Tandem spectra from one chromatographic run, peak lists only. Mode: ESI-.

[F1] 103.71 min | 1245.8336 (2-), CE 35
strong (>30%): 1227.119 1200.024 794.583 591.973 1102.660 804.047
medium (5-30%): 957.007 1182.542

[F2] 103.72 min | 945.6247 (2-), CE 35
strong (>30%): 881.006
medium (5-30%): 927.429 891.933
weak (<5%): 719.804 583.396

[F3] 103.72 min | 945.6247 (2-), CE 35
strong (>30%): 882.100 928.395 886.672
medium (5-30%): 900.284 765.563 693.790 892.927 862.724 930.604 547.758

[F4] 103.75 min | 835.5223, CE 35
strong (>30%): 789.633 788.746 779.377 817.953 819.829 792.758 503.531
medium (5-30%): 804.523 816.975 773.457

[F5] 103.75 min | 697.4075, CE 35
strong (>30%): 297.109 385.199 665.561
medium (5-30%): 309.113 282.129 325.162 269.169 281.117 311.043
weak (<5%): 621.464

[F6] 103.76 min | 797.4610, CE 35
strong (>30%): 752.512 761.459
medium (5-30%): 779.921 711.107 676.667 734.016 762.498 591.446 740.763 649.523

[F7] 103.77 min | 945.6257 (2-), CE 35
strong (>30%): 881.082
weak (<5%): 900.885 909.811 888.265 927.410

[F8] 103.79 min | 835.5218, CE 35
strong (>30%): 789.071 817.588 789.852 779.750 816.568 819.670 788.242 820.673
medium (5-30%): 507.257 780.731

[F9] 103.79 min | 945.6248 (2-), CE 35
strong (>30%): 880.985
medium (5-30%): 927.331 900.730
weak (<5%): 594.031 891.787 899.494

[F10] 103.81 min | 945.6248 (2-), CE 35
strong (>30%): 928.705 881.946
medium (5-30%): 900.228 902.011 887.330 805.958 859.284 901.026 910.772 883.809

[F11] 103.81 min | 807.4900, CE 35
strong (>30%): 277.193 278.334 762.360 763.208 265.284 514.871
medium (5-30%): 484.053 266.235 761.360 790.709

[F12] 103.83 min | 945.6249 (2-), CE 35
strong (>30%): 882.000 928.419 881.039
medium (5-30%): 892.786 900.418 840.913 818.038 883.692 886.716 874.190

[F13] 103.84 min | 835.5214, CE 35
strong (>30%): 788.593 789.694 816.735 817.666
medium (5-30%): 804.079 670.698 780.738 774.789 791.631 779.564

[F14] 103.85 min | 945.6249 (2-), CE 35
strong (>30%): 928.558 900.535 929.485
medium (5-30%): 816.831 850.911 861.499 903.235 675.635 791.077 724.013

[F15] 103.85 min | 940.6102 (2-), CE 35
strong (>30%): 922.605 923.561 826.886 823.418 856.998 882.196 864.679 625.459
medium (5-30%): 801.594 686.712

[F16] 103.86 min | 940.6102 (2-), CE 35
strong (>30%): 924.937 923.417
medium (5-30%): 897.702 924.055 871.826 672.398 715.475 801.118 607.740 745.881

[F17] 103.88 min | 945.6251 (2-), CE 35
strong (>30%): 928.567 929.542 889.066 890.014 918.304 902.725
medium (5-30%): 345.177 917.339 897.987 940.763

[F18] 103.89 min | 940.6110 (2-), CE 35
strong (>30%): 922.709 528.177 923.718 687.022 856.648 896.657 713.156
medium (5-30%): 752.355 877.036 571.440

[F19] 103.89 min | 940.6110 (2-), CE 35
strong (>30%): 924.433
medium (5-30%): 923.643 942.400 857.314 633.238 802.536 719.409 877.010 932.547 817.581

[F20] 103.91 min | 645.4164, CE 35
strong (>30%): 569.424 581.158 585.312
medium (5-30%): 627.337 439.472 599.231 613.577 513.305 601.443 591.412

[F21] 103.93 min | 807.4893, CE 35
strong (>30%): 277.278 760.493 761.397
medium (5-30%): 265.200 513.206 253.036 483.195
weak (<5%): 501.242 235.235 778.448

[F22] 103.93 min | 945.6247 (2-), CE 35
strong (>30%): 928.624 858.885 843.198 476.156 762.770
medium (5-30%): 790.767 929.507 685.386 788.667 284.423

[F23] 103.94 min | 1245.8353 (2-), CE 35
strong (>30%): 1228.607 1082.287 566.483 1146.010 1101.827 921.599
medium (5-30%): 1090.925 1108.301 1214.555 742.508

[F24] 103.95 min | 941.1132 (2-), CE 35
strong (>30%): 924.481 857.172 923.593 608.284 897.608 364.911
medium (5-30%): 872.994 749.443 909.356 850.818

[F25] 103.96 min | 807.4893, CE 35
strong (>30%): 763.284 277.205 278.267
medium (5-30%): 765.670 265.072 790.683 514.210 483.443 791.750 527.673

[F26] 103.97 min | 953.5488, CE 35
strong (>30%): 935.845
medium (5-30%): 938.740 934.681 909.628 907.304 584.351 708.561 878.665 789.840 936.698

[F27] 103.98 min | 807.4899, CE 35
strong (>30%): 277.262 760.524 761.330
medium (5-30%): 513.246 265.161 253.151 247.229 483.380 789.721 501.265

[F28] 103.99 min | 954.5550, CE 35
strong (>30%): 938.048 699.828 851.472 800.084 788.274 701.030 918.137 939.032 847.405 777.490

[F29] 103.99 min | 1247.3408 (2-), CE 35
strong (>30%): 1210.786 916.409 1228.499 1215.888 960.633 1031.684
medium (5-30%): 1124.370 810.163 452.166

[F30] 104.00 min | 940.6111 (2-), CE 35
strong (>30%): 922.765 923.712 897.024 686.739
medium (5-30%): 845.397 718.842 691.804 771.863 669.687 655.565

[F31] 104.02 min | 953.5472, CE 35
strong (>30%): 907.468 758.391 916.059 908.142 906.600 937.909 876.706 936.745 918.060 920.426

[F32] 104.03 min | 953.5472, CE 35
strong (>30%): 936.109 938.140 699.571 784.615
medium (5-30%): 911.526 700.625 750.701 728.385 506.880 618.646

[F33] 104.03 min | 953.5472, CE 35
strong (>30%): 937.927 673.847 828.760 679.324 909.572 706.979 938.876 925.406 709.586 871.897

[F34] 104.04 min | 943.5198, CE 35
strong (>30%): 397.171 657.264 907.352 379.267 629.157 675.373 277.275
medium (5-30%): 906.707 647.319 925.691

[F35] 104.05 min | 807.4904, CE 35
strong (>30%): 761.397 277.274 760.461
medium (5-30%): 513.115 265.165 789.665 763.639 715.567 775.171 253.217

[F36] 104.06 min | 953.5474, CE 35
strong (>30%): 934.656 907.648 938.166 909.557 864.547 727.147 703.966 935.359 936.635 622.640

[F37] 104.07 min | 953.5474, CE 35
strong (>30%): 907.184
medium (5-30%): 908.147 699.756
weak (<5%): 937.851 657.427 939.016 936.244 560.447

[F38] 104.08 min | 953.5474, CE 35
strong (>30%): 700.715 939.157 749.448 817.871 912.152 853.276
medium (5-30%): 499.071 818.589 776.731 938.345

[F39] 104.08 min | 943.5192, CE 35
strong (>30%): 907.258 397.220 657.207 629.151 379.247 675.215 277.262 647.295
medium (5-30%): 415.232 925.675

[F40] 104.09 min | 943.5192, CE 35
strong (>30%): 907.344 397.177 657.222 379.171 629.233 647.364 277.285
medium (5-30%): 675.292 908.366 415.203

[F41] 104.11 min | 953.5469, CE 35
strong (>30%): 939.061 914.616 911.344 691.920 634.772 938.185 940.132 831.372 625.418
medium (5-30%): 700.745

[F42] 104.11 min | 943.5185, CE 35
strong (>30%): 397.234 907.232 657.183 379.205 675.286 629.181 277.312 647.253
medium (5-30%): 415.358 924.655

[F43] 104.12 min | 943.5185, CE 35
strong (>30%): 397.207 907.252 657.153 629.168 675.269 379.183 647.320 277.333
medium (5-30%): 415.261 908.306

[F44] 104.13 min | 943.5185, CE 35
strong (>30%): 397.245 908.289 657.164 379.162 629.134 881.076 658.349 907.272 675.289 277.323

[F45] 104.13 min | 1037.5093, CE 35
strong (>30%): 969.212 993.561 726.790 550.797 1017.088 684.649 1019.743 725.316 890.332 948.599

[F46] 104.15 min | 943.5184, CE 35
strong (>30%): 397.194 907.248 379.120 657.185 629.184 675.170 277.283 908.260 647.271
medium (5-30%): 415.200

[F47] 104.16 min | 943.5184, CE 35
strong (>30%): 397.255 908.221 379.151 658.273 881.065 657.220 398.264 277.346 629.221 648.297

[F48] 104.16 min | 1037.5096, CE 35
strong (>30%): 1020.137 749.530
medium (5-30%): 665.250 725.455 728.574 743.618

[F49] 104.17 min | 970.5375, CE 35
strong (>30%): 951.536 924.662 952.726 937.631 851.867 691.490 909.059
medium (5-30%): 823.861 682.704 772.466

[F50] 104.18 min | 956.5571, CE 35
strong (>30%): 701.643 817.750 852.469 918.730 727.346 901.801 912.176 831.505 547.734 553.376

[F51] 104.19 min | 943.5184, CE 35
strong (>30%): 397.231 379.239 908.227 881.022 629.418 657.217 907.330
medium (5-30%): 647.074 415.255 398.212

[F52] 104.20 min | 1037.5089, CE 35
strong (>30%): 891.619 777.264 580.167 1018.991 526.724 765.013 821.095
medium (5-30%): 1000.338

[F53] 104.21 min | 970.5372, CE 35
strong (>30%): 923.515 952.408 657.498
medium (5-30%): 584.430 877.657 689.642 924.765 926.762 953.182 729.461

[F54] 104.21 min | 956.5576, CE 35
strong (>30%): 940.217 754.300 626.306 924.705 896.217 730.542 685.376 634.513
medium (5-30%): 438.217 920.783

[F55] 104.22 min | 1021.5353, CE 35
strong (>30%): 577.798
medium (5-30%): 579.355 641.726 719.189 1003.583

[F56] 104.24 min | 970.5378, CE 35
strong (>30%): 952.642 951.673 923.671 926.346 953.791
medium (5-30%): 882.089 473.523 921.491 713.464 745.373

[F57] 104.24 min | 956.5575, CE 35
strong (>30%): 911.595 592.094 883.797 939.361 899.136 808.627 626.503 857.042 870.039 860.053

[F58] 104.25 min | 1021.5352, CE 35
strong (>30%): 1003.619 1002.596 896.393 842.681
medium (5-30%): 934.239

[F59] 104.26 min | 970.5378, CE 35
strong (>30%): 953.781 925.833 926.832 640.421 923.818
medium (5-30%): 956.673 952.359 864.581 758.511 456.335

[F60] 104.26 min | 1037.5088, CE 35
strong (>30%): 1020.336 357.138 464.457 906.298 994.477

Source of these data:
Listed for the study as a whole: Petroselinum crispum, blank sample
Acquired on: LTQ-FT (Thermo Fisher Scientific)
Sample: cultivar: Paramount; organism: Petroselinum crispum; tissue: shoot
Project: LC-MS analysis of parsley
Accession: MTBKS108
